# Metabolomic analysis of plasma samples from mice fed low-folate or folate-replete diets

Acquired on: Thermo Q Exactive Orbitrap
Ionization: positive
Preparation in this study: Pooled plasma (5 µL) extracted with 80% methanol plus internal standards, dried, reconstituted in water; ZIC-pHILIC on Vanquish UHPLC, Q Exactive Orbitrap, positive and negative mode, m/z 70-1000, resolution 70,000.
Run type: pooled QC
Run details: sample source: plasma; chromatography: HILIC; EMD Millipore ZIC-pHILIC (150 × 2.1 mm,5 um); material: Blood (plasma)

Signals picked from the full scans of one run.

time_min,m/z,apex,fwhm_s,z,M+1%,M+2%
2.03,237.196,2.9e5,29,-,-,-
2.03,223.072,2.3e5,8,-,-,-
2.05,109.101,4.8e5,28,-,-,-
2.05,236.084,4.2e5,12,-,-,-
2.05,98.071,4.2e5,8,-,-,-
2.05,323.206,4.2e5,7,-,-,-
2.05,124.112,3.7e5,17,-,-,-
2.05,190.050,2.1e5,7,-,-,-
2.07,200.128,1.1e6,12,-,-,-
2.07,512.334,1.0e6,14,-,-,-
2.07,206.073,8.7e5,12,-,-,-
2.07,181.159,7.2e5,7,-,-,-
2.07,90.065,5.6e5,5,-,-,-
2.07,211.144,5.3e5,9,-,-,-
2.07,128.062,4.0e5,15,-,-,-
2.07,420.318,3.9e5,5,-,-,-
2.07,240.232,3.8e5,12,-,-,-
2.07,342.263,3.8e5,9,-,-,-
2.07,87.063,3.8e5,16,-,-,-
2.07,213.149,3.4e5,9,-,-,-
2.07,384.221,3.1e5,13,-,-,-
2.07,168.039,3.0e5,9,-,-,-
2.07,165.028,2.7e5,9,-,-,-
2.07,191.044,2.3e5,8,-,-,-
2.09,163.148,1.0e6,8,-,-,-
2.09,222.068,1.0e6,14,-,-,-
2.09,467.266,1.0e6,5,-,-,-
2.09,165.010,7.3e5,14,-,-,-
2.09,135.094,6.0e5,7,-,-,-
2.09,257.094,5.5e5,13,-,-,-
2.09,209.154,5.0e5,8,-,-,-
2.09,227.164,3.6e5,5,-,-,-
2.09,129.070,3.2e5,12,-,-,-
2.09,245.174,3.0e5,6,-,-,-
2.09,208.133,3.0e5,5,-,-,-
2.09,410.326,2.8e5,5,-,-,-
2.09,208.070,2.8e5,12,-,-,-
2.11,158.117,8.5e5,10,-,-,-
2.11,237.106,7.5e5,12,-,-,-
2.11,387.248,2.7e5,5,-,-,-
